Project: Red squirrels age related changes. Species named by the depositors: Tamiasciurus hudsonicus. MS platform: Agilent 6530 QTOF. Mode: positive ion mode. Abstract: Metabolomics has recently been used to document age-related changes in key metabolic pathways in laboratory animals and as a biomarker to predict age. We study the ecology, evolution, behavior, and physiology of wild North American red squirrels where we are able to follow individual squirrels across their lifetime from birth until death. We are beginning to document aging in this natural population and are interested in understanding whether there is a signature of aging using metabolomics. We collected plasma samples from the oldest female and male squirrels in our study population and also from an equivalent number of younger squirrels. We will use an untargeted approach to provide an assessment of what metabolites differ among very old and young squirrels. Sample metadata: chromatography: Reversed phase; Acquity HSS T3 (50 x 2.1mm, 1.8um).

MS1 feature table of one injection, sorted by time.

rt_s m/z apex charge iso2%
1424 101.965 6.3e3 - -
1424 174.958 6.1e3 - -
1424 834.596 5.9e3 1 -
1424 822.565 5.7e3 1 -
1424 167.011 4.5e3 - -
1424 434.284 3.7e3 - -
1424 844.593 3.5e3 1 -
1424 866.597 3.5e3 - -
1424 98.962 3.3e3 - -
1424 142.990 5.6e3 - -
1425 783.535 4.1e3 - -
1425 791.530 5.6e3 - -
1425 786.534 3.8e3 1 48
1425 739.521 3.1e3 - -
1426 720.531 2.1e4 2 -
1426 380.243 1.7e4 2 -
1426 796.488 1.6e4 1 -
1426 729.519 9.9e3 2 -
1426 378.243 8.2e3 2 -
1426 375.742 7.7e3 1 31
1426 785.520 6.7e3 - -
1426 728.522 4.0e3 2 -
1426 726.014 3.0e3 1 -
1427 798.553 6.8e3 1 67
1427 820.555 3.8e3 1 -
1427 784.567 3.5e3 - -
1427 801.561 6.1e3 - -
1427 812.602 3.2e3 - -
1428 864.610 6.5e3 - -
1428 450.790 5.0e3 2 -
1428 922.760 3.4e3 - -
1429 851.833 1.3e4 - -
1429 810.820 6.6e3 - -
1429 830.819 4.0e3 - -
1431 138.972 4.4e3 - -
1432 145.954 2.0e4 - -
1432 778.540 1.4e4 1 -
1432 800.527 1.3e4 1 -
1432 141.959 1.2e4 - -
1432 174.958 6.7e3 - -
